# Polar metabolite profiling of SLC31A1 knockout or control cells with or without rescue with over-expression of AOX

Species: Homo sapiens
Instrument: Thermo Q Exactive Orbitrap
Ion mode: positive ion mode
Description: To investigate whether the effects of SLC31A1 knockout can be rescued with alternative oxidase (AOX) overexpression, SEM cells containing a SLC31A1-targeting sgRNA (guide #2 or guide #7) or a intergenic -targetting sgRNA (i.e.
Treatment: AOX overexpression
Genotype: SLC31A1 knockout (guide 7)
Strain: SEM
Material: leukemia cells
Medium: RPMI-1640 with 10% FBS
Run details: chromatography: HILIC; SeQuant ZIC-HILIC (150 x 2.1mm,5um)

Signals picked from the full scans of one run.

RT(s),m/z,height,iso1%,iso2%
326,361.123,2.2e5,-,-
326,205.126,1.8e5,-,-
326,158.045,1.5e5,-,-
326,413.982,1.2e5,-,-
326,841.941,6.7e4,-,-
327,112.051,4.3e4,-,-
327,233.066,3.9e4,-,-
329,312.119,8.2e4,-,-
329,414.028,7.1e4,-,-
329,182.190,5.6e4,-,-
329,167.034,4.3e4,-,-
329,234.133,3.8e4,-,-
330,158.118,3.9e5,-,-
330,154.097,1.2e5,-,-
330,139.124,7.8e4,-,-
330,289.072,6.6e4,-,-
330,185.083,5.8e4,-,-
330,157.050,5.4e4,-,-
330,246.170,4.8e4,-,-
330,266.113,4.8e4,-,-
330,227.212,3.6e4,-,-
330,362.127,3.4e4,-,-
330,264.107,3.3e4,-,-
330,136.112,3.0e4,-,-
330,255.061,2.9e4,-,-
332,362.080,1.2e5,-,-
332,106.086,9.3e4,-,-
332,175.110,8.6e4,-,-
332,296.097,6.1e4,-,-
332,246.097,3.5e4,-,-
333,217.118,1.7e5,-,-
333,118.081,6.8e4,-,-
333,114.055,5.0e4,-,-
333,193.134,4.3e4,-,-
333,277.091,3.8e4,-,-
333,103.955,3.7e4,-,-
334,663.451,5.7e4,-,-
334,871.935,3.4e4,-,-
336,417.019,4.1e4,-,-
337,130.086,9.6e4,-,-
337,212.055,9.0e4,-,-
337,120.090,7.7e4,-,-
337,127.073,6.4e4,-,-
337,257.113,4.9e4,-,-
337,294.227,3.3e4,-,-
339,162.076,1.9e5,-,-
339,113.071,1.2e5,-,-
339,119.083,6.7e4,-,-
339,118.120,5.4e4,-,-
339,254.012,5.2e4,-,-
339,91.107,5.2e4,-,-
339,185.111,4.6e4,-,-
339,136.039,4.3e4,-,-
339,80.049,4.0e4,-,-
340,197.092,1.3e5,-,-
340,202.180,4.6e4,-,-
340,94.065,3.9e4,-,-
342,196.108,1.2e5,-,-
342,185.085,6.1e4,-,-
342,275.124,6.0e4,-,-
342,90.547,4.3e4,-,-
342,135.055,4.1e4,-,-
343,173.056,3.7e5,-,-
343,315.118,3.2e5,19,-
343,289.091,1.9e5,-,-
343,194.085,6.9e4,-,-
343,261.108,6.2e4,-,-
343,560.043,5.4e4,-,-
343,133.099,5.1e4,-,-
343,240.142,5.1e4,-,-
343,138.122,4.6e4,-,-
343,103.039,4.4e4,-,-
345,364.988,2.1e5,-,-
345,247.166,1.6e5,-,-
345,306.098,1.3e5,-,-
345,206.066,1.0e5,-,-
345,185.101,6.8e4,-,-
345,373.123,6.1e4,-,-
345,271.093,5.6e4,-,-
345,127.050,4.7e4,-,-
345,352.320,4.3e4,-,-
345,196.080,4.1e4,-,-
345,498.027,3.9e4,-,-
346,176.139,1.9e5,-,-
346,130.061,1.1e5,-,-
346,118.090,8.9e4,-,-
346,292.114,8.1e4,-,-
346,132.097,7.7e4,-,-
346,210.061,5.7e4,-,-
346,200.165,3.7e4,-,-
348,131.082,3.2e5,-,-
348,253.082,1.9e5,-,-
348,517.040,1.3e5,-,-
348,120.061,1.0e5,-,-
348,320.077,9.6e4,-,-
348,187.096,7.7e4,-,-
348,912.005,6.4e4,-,-
348,679.004,6.2e4,-,-
348,357.092,4.9e4,-,-
348,214.119,4.7e4,-,-
348,80.049,4.5e4,-,-
348,164.067,4.1e4,-,-
348,149.060,3.9e4,-,-
348,193.143,3.8e4,-,-
348,294.116,3.7e4,-,-
348,438.377,3.5e4,-,-
349,225.087,1.9e5,-,-
349,190.071,1.5e5,-,-
349,319.065,1.1e5,-,-
349,300.064,1.0e5,-,-
349,221.092,7.9e4,-,-
349,136.022,7.3e4,-,-
349,365.090,6.4e4,-,-
349,154.074,6.0e4,-,-
349,185.101,5.8e4,-,-
349,203.082,5.3e4,-,-
351,113.023,6.8e4,-,-
351,198.185,4.4e4,-,-
351,115.050,4.3e4,-,-
351,195.088,3.3e4,-,-
352,275.070,1.1e5,-,-
352,274.274,5.7e4,-,-
352,142.074,5.4e4,-,-
352,335.015,5.0e4,-,-
352,99.055,4.7e4,-,-
352,303.044,4.6e4,-,-
352,371.314,4.4e4,-,-
352,338.088,4.2e4,-,-
354,284.124,6.1e4,-,-
354,246.097,4.2e4,-,-
355,102.051,1.7e5,-,-
355,160.060,1.6e5,-,-
355,120.061,1.5e5,-,-
355,203.093,9.2e4,-,-
355,185.084,8.0e4,-,-
355,204.100,7.3e4,-,-
355,175.090,4.7e4,-,-
355,227.212,4.0e4,-,-
355,73.065,3.5e4,-,-
357,232.154,1.8e5,-,-
357,134.118,1.0e5,-,-
357,318.117,7.2e4,-,-
357,160.097,5.4e4,-,-
357,305.134,4.6e4,-,-
357,120.071,4.5e4,-,-
357,311.179,4.4e4,-,-
357,237.196,3.2e4,-,-
358,146.060,1.0e5,-,-
358,272.124,4.3e4,-,-
358,193.159,3.6e4,-,-
360,390.119,9.0e4,-,-
360,358.367,6.1e4,-,-
360,186.089,5.7e4,-,-
360,159.092,5.2e4,-,-
360,132.081,5.2e4,-,-
361,72.044,3.9e5,-,-
361,272.135,1.4e5,-,-
361,103.052,8.6e4,-,-
361,270.120,8.0e4,-,-
361,144.081,4.9e4,-,-
361,163.075,4.5e4,-,-
361,123.081,3.3e4,-,-
362,74.060,2.4e5,-,-
362,120.101,6.3e4,-,-
362,156.079,5.7e4,-,-
362,193.144,5.0e4,-,-
362,285.094,4.9e4,-,-
362,148.097,3.8e4,-,-
364,158.068,3.5e5,-,-
364,452.321,6.4e4,-,-
364,155.075,5.7e4,-,-
364,102.083,5.6e4,-,-
364,135.028,5.2e4,-,-
364,185.165,4.9e4,-,-
364,557.991,4.2e4,-,-
365,138.076,4.2e5,-,-
365,147.077,7.6e4,-,-
365,185.045,5.7e4,-,-
365,273.108,3.4e4,-,-
365,180.032,3.4e4,-,-
367,109.063,2.7e5,-,-
367,185.111,2.0e5,-,-
367,102.058,1.9e5,-,-
367,137.045,1.3e5,-,-
367,120.062,1.1e5,-,-
367,250.109,9.5e4,-,-
367,229.099,7.8e4,-,-
367,836.906,7.1e4,-,-
367,193.134,4.7e4,-,-
367,110.060,4.2e4,-,-
367,319.093,4.2e4,-,-
367,135.055,4.0e4,-,-
367,103.039,3.7e4,-,-
367,460.977,3.7e4,-,-
367,151.058,3.3e4,-,-
368,155.069,3.2e5,-,-
368,140.044,1.2e5,-,-
368,477.949,9.3e4,-,-
368,142.098,7.4e4,-,-
368,385.069,5.2e4,-,-
368,142.069,5.0e4,-,-
368,846.896,4.6e4,-,-
368,199.072,4.3e4,-,-
368,207.124,3.9e4,-,-
370,100.112,3.3e5,-,-
370,576.002,1.4e5,-,-
370,466.906,1.2e5,-,-
370,134.035,9.8e4,-,-
370,157.072,6.5e4,-,-
370,299.123,4.3e4,-,-
370,187.181,4.0e4,-,-
370,250.988,4.0e4,-,-
370,157.050,3.7e4,-,-
370,279.058,3.0e4,-,-
371,152.054,1.7e5,-,-
371,178.050,6.3e4,-,-
371,268.104,5.9e4,-,-
371,369.091,5.5e4,-,-
371,237.170,3.6e4,-,-
371,198.149,3.3e4,-,-
373,345.086,7.0e4,-,-
373,172.108,7.0e4,-,-
373,448.976,5.9e4,-,-
373,410.939,5.9e4,-,-
373,290.269,5.0e4,-,-
373,362.107,4.2e4,-,-
373,149.060,3.5e4,-,-
373,251.047,3.3e4,-,-
373,317.097,3.2e4,-,-
374,233.085,1.3e5,-,-
374,259.081,6.0e4,-,-
374,393.290,5.0e4,-,-
374,140.071,4.7e4,-,-
374,338.088,4.1e4,-,-
374,365.090,4.0e4,-,-
374,310.111,3.4e4,-,-
374,236.113,3.2e4,-,-
376,337.104,3.3e4,-,-
377,114.066,4.5e4,-,-
377,373.280,4.3e4,-,-
377,304.150,3.1e4,-,-
379,182.067,1.7e5,-,-
379,335.015,5.5e4,-,-
379,138.091,4.1e4,-,-
379,193.061,3.4e4,-,-
379,135.102,3.0e4,-,-
380,197.056,4.3e4,-,-
380,439.062,3.9e4,-,-
380,341.116,3.8e4,-,-
380,184.006,3.5e4,-,-
382,812.973,9.9e4,34,-
382,413.976,4.4e4,-,-
382,115.050,4.0e4,-,-
382,302.134,3.8e4,-,-
382,259.045,3.2e4,-,-
382,275.124,2.9e4,-,-
383,178.123,2.2e5,-,-
383,162.112,6.3e4,-,-
383,169.097,3.7e4,-,-
383,301.102,3.6e4,-,-
383,198.185,3.6e4,-,-
383,350.001,3.6e4,-,-
383,294.227,2.9e4,-,-
383,210.061,2.9e4,-,-
383,164.082,2.8e4,-,-
385,152.057,1.1e5,-,-
385,146.045,9.4e4,-,-
385,118.123,4.2e4,-,-
385,329.086,3.9e4,-,-
385,274.092,3.1e4,-,-
386,336.023,4.0e4,-,-
388,168.011,3.6e5,-,-
388,102.128,2.5e5,-,-
388,188.128,1.5e5,-,-
388,869.937,7.0e4,-,-
388,398.975,5.0e4,-,-
388,367.004,4.0e4,-,-
389,90.091,2.0e5,-,-
389,208.108,3.6e4,-,-
389,236.149,2.9e4,-,-
391,247.129,1.3e5,-,-
391,173.165,5.1e4,-,-
391,818.926,3.2e4,-,-
391,273.108,3.2e4,-,-
391,241.082,3.0e4,-,-
391,330.129,2.7e4,-,-
392,286.104,6.5e4,-,-
392,369.091,3.4e4,-,-
394,459.974,1.2e5,-,-
394,602.000,9.2e4,-,-
394,175.110,3.7e4,-,-
394,536.166,3.2e4,-,-
394,300.118,3.1e4,-,-
395,167.089,3.2e4,-,-
395,135.102,3.0e4,-,-
396,501.002,9.0e4,39,-
396,524.024,4.4e4,-,-
398,161.165,1.9e5,-,-
398,557.991,8.7e4,-,-
398,182.045,7.6e4,-,-
398,120.100,7.3e4,-,-
398,294.054,3.6e4,-,-
398,172.097,3.4e4,-,-
399,420.955,1.1e5,-,-
399,397.144,7.0e4,-,-
399,460.976,3.7e4,-,-
399,152.016,3.7e4,-,-
399,246.097,3.7e4,-,-
399,549.014,3.1e4,-,-
399,303.118,2.8e4,-,-
401,546.007,7.2e4,-,-
401,128.051,7.0e4,-,-
401,337.104,4.3e4,-,-
402,161.092,1.4e5,-,-
402,148.097,1.2e5,-,-
402,145.066,5.6e4,-,-
402,229.099,5.2e4,-,-
402,368.107,3.4e4,-,-
404,129.102,2.8e5,-,-
404,146.062,1.5e5,-,-
404,130.086,1.4e5,-,-
404,319.093,5.3e4,-,-
404,659.039,4.7e4,-,-
404,214.180,4.4e4,-,-
404,133.069,3.2e4,-,-
405,434.934,3.4e5,16,13
405,85.028,1.8e5,-,-
405,246.113,1.3e5,-,-
405,349.140,9.7e4,-,-
405,203.122,9.7e4,-,-
405,912.006,9.1e4,-,-
405,285.051,6.3e4,-,-
405,90.547,5.6e4,-,-
405,371.314,3.5e4,-,-
405,221.092,3.4e4,-,-
407,263.069,2.4e5,-,-
407,120.062,1.7e5,-,-
407,257.113,1.2e5,-,-
407,157.134,1.1e5,-,-
407,120.102,7.4e4,-,-
407,830.903,6.7e4,-,-
407,721.502,6.4e4,-,-
407,124.024,6.3e4,-,-
407,204.044,5.1e4,-,-
407,118.050,3.6e4,-,-
407,154.044,3.6e4,-,-
408,120.061,2.6e5,-,-
408,224.039,1.5e5,-,-
408,121.063,1.3e5,-,-
408,513.085,1.3e5,-,-
408,852.881,1.2e5,-,-
408,183.062,1.1e5,-,-
408,384.085,7.1e4,-,-
408,234.077,6.6e4,-,-
408,224.088,6.1e4,-,-
408,260.124,3.6e4,-,-
408,115.050,3.5e4,-,-
410,836.906,3.6e5,44,22
410,206.077,2.7e5,-,-
410,457.303,4.4e4,-,-
410,630.045,4.2e4,-,-
410,235.101,3.8e4,-,-
411,299.085,1.2e5,-,-
411,295.053,1.2e5,-,-
411,276.107,1.1e5,-,-
411,167.048,1.0e5,-,-
411,479.186,8.1e4,-,-
411,294.118,7.3e4,-,-
411,181.029,7.1e4,-,-
411,260.096,4.9e4,-,-
413,195.077,4.0e5,-,-
413,272.088,3.0e5,-,-
413,436.141,2.5e5,-,-
413,383.100,2.3e5,-,-
413,248.094,1.8e5,-,-
413,271.092,1.3e5,-,-
413,413.140,9.5e4,-,-
413,310.112,8.6e4,-,-
413,521.096,8.1e4,-,-
413,176.139,6.1e4,-,-
414,239.066,4.2e5,-,-
414,149.071,4.0e5,-,-
414,72.081,3.6e5,-,-
414,340.112,3.5e5,18,-
414,289.103,3.1e5,-,-
414,192.050,2.6e5,-,-
414,258.073,2.4e5,-,-
414,282.083,2.4e5,-,-
414,187.108,2.1e5,-,-
414,401.070,2.0e5,-,-
414,441.160,2.0e5,-,-
414,199.071,1.9e5,-,-
414,238.082,1.9e5,-,-
414,347.107,1.8e5,-,-
414,331.113,1.7e5,-,-
414,317.085,1.7e5,-,-
414,305.097,1.7e5,-,-
414,205.082,1.6e5,-,-
414,454.054,1.5e5,-,-
414,328.076,1.5e5,-,-
